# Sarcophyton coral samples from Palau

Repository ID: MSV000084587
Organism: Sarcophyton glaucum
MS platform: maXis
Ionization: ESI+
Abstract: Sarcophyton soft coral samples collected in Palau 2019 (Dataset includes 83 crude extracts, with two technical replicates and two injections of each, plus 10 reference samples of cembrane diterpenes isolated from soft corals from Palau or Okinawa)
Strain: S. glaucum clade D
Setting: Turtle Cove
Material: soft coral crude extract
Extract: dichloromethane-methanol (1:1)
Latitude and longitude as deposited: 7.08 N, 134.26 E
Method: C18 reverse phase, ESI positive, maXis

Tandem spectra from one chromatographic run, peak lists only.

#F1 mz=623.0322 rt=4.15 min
(289.932 5); (290.914 4); (329.948 4); (331.944 9); (351.951 7); (353.947 4); (373.958 4); (393.964 17); (413.972 10); (415.966 11); (455.982 15); (457.978 5); (475.989 18); (477.985 30); (540.004 82); (541.005 9); (558.015 27); (623.031 100)

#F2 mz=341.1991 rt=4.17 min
(105.042 8); (119.060 7); (121.073 4); (133.077 5); (135.055 4); (145.077 9); (149.074 10); (157.080 6); (159.059 4); (159.096 5); (173.112 4); (175.089 5); (181.080 3); (185.112 3); (215.125 4); (283.195 5); (339.181 4); (341.200 100)

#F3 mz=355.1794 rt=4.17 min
(105.042 7); (107.059 8); (119.060 6); (121.074 6); (131.060 4); (133.077 8); (134.008 5); (145.077 9); (157.079 5); (163.088 5); (169.081 5); (171.097 4); (173.111 7); (199.131 4); (202.078 5); (339.185 6); (353.165 5); (355.179 100)

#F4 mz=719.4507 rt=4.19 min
(341.199 80); (342.202 56); (343.212 21); (344.217 6); (345.231 35); (346.234 9); (355.179 10); (357.194 13); (359.210 9); (371.211 100); (372.215 25); (373.190 13); (373.221 10); (385.192 10); (387.207 9); (399.207 11); (401.221 9); (403.239 9)

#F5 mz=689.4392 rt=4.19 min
(339.182 3); (341.199 100); (342.202 23); (343.210 5); (345.229 4); (355.178 8); (356.182 2); (357.194 11); (359.211 6); (371.175 4); (371.210 21); (372.215 5); (373.191 6)

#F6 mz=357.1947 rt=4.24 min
(105.042 9); (119.061 7); (133.078 6); (145.038 12); (145.078 7); (159.056 12); (185.076 7); (227.124 6); (229.104 15); (255.120 8); (267.158 7); (295.153 15); (309.172 6); (310.178 82); (311.183 12); (339.184 8); (355.178 35); (357.194 100)

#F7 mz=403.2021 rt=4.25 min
(119.059 22); (131.060 13); (133.077 22); (149.072 12); (157.080 12); (159.097 10); (169.081 12); (173.074 14); (203.123 15); (283.119 32); (341.167 11); (341.198 42); (342.205 13); (343.213 28); (357.162 13); (385.193 39); (401.221 100); (403.204 36)

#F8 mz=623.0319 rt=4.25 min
(269.924 4); (289.930 4); (331.944 8); (351.952 6); (353.948 4); (393.964 16); (413.970 11); (415.966 11); (455.983 16); (457.980 5); (475.988 17); (477.985 35); (540.004 82); (541.006 10); (558.016 27); (623.032 100)

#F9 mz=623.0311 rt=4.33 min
(289.930 4); (291.929 4); (331.944 8); (351.951 6); (353.948 4); (393.964 16); (413.970 10); (415.965 11); (455.983 15); (457.979 5); (475.991 16); (477.986 30); (478.980 4); (540.003 79); (541.007 10); (558.016 27); (623.031 100)

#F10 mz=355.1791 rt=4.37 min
(105.042 1); (119.059 1); (131.062 1); (145.078 1); (149.073 1); (157.081 1); (161.036 1); (161.073 1); (163.051 1); (171.095 1); (173.112 1); (177.072 1); (187.094 1); (257.134 1); (325.170 1); (339.185 1); (353.164 2); (355.179 100)

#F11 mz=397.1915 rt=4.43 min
(93.043 1); (109.038 1); (119.060 1); (121.075 1); (133.075 1); (135.057 1); (143.064 1); (145.077 1); (147.094 1); (157.080 1); (159.097 1); (163.089 1); (175.095 1); (337.167 3); (338.173 1); (339.185 4); (357.194 1); (397.192 100)

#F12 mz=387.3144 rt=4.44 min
(70.034 20); (97.048 4); (113.045 6); (114.030 3); (115.061 100); (116.045 39); (133.074 10); (141.041 4); (158.059 7); (325.201 4); (333.282 7); (351.292 10); (352.279 8); (369.303 6); (370.287 9); (385.189 9); (385.221 4); (387.316 3)

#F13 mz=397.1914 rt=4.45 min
(105.042 1); (107.059 2); (119.060 1); (131.063 1); (133.078 1); (135.058 1); (143.062 1); (145.080 1); (147.093 1); (157.080 1); (159.094 1); (169.080 1); (173.112 1); (175.091 1); (337.166 4); (339.183 4); (357.197 1); (397.192 100)

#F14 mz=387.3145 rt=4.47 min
(105.044 4); (115.061 25); (116.044 5); (116.064 4); (131.063 5); (133.076 5); (145.077 3); (147.096 5); (161.075 6); (163.055 4); (247.080 3); (315.184 4); (325.202 7); (355.178 6); (357.197 6); (367.177 10); (370.289 4); (385.192 100)

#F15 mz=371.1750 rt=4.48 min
(107.060 12); (131.060 10); (135.058 11); (145.078 18); (147.059 10); (157.079 11); (159.095 9); (161.074 15); (163.052 15); (169.080 12); (186.046 84); (199.055 100); (211.129 9); (213.072 43); (283.117 48); (299.151 40); (355.175 11); (369.195 54)

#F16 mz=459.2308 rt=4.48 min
(295.191 2); (339.183 16); (340.189 4); (355.213 5); (356.220 2); (397.192 2); (399.207 60); (400.211 16); (401.213 3); (457.217 3); (459.230 100)

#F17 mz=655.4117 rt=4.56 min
(109.038 5); (188.077 2); (287.120 2); (301.205 2); (305.131 5); (338.191 21); (338.693 9); (339.190 3); (341.200 100); (342.203 14); (357.165 7); (359.211 4); (375.177 4)

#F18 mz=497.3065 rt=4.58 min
(109.038 100); (175.091 18); (188.077 59); (197.082 33); (287.121 24); (301.204 25); (305.132 87); (338.190 74); (338.692 29); (345.165 20); (352.312 21); (355.149 25); (357.165 64); (358.168 22); (373.161 31); (375.177 49); (391.171 38); (393.187 20)

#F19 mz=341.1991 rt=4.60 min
(105.043 2); (339.183 100); (341.199 35)

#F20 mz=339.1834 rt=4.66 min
(93.042 3); (95.057 3); (105.043 6); (107.059 4); (109.038 3); (119.060 5); (121.075 3); (131.060 3); (133.077 2); (143.064 3); (145.079 3); (147.094 3); (157.079 2); (159.098 3); (175.093 3); (331.184 2); (337.169 3); (339.183 100)

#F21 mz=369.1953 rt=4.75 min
(177.071 1); (337.169 1); (341.163 2); (369.195 100)

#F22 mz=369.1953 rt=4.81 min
(93.042 1); (105.044 1); (107.058 1); (119.060 1); (131.065 1); (133.077 1); (135.094 1); (143.063 1); (151.089 1); (158.088 1); (159.097 1); (161.075 1); (169.078 1); (337.171 1); (339.185 2); (341.163 1); (367.180 2); (369.195 100)

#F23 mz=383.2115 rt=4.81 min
(93.041 16); (95.021 16); (105.043 25); (107.059 31); (119.060 32); (121.077 23); (133.077 32); (145.078 38); (147.094 21); (157.080 22); (159.095 29); (173.113 17); (323.188 30); (325.202 77); (339.184 35); (340.188 53); (341.196 23); (383.211 100)

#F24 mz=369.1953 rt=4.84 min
(337.168 2); (339.177 1); (369.195 100)

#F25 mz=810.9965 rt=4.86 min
(299.188 35); (317.201 28); (336.174 38); (339.183 57); (355.151 35); (369.196 28); (373.159 38); (391.171 32); (401.220 45); (493.283 30); (494.282 100); (494.784 65); (495.289 81); (496.299 30); (652.389 40); (652.888 29); (653.392 35); (671.366 29)

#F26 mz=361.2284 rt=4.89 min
(95.021 14); (107.059 11); (109.038 100); (119.060 11); (121.075 10); (131.062 11); (133.078 19); (143.063 10); (145.078 14); (147.094 11); (149.074 16); (151.054 11); (157.079 16); (159.095 13); (161.074 16); (163.091 10); (175.092 19); (183.097 14)

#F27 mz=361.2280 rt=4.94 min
(93.041 51); (105.043 62); (119.060 50); (131.062 56); (133.077 87); (143.062 53); (145.079 100); (147.095 52); (149.074 53); (157.079 63); (159.095 80); (169.081 56); (175.092 67); (183.098 58); (185.113 49); (225.147 85); (241.181 55); (283.195 50)

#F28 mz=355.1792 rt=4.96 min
(91.025 1); (93.042 1); (95.057 2); (105.042 2); (109.037 2); (109.075 2); (119.060 2); (129.047 2); (133.078 1); (135.058 1); (143.062 2); (145.082 1); (149.073 2); (159.096 2); (163.088 1); (171.096 2); (173.072 1); (355.179 100)

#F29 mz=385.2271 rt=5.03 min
(93.041 3); (95.058 4); (105.044 4); (107.059 3); (119.059 3); (131.061 3); (133.078 4); (135.094 3); (145.079 4); (157.080 4); (159.094 4); (175.090 3); (323.189 6); (325.203 22); (326.206 4); (367.215 3); (383.211 14); (385.227 100)

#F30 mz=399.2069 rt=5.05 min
(95.022 10); (107.057 10); (109.038 6); (119.059 11); (121.077 11); (133.079 9); (143.063 10); (145.079 9); (147.096 7); (157.080 8); (161.075 9); (171.095 8); (337.167 24); (338.171 8); (339.184 22); (341.199 34); (397.192 46); (399.207 100)
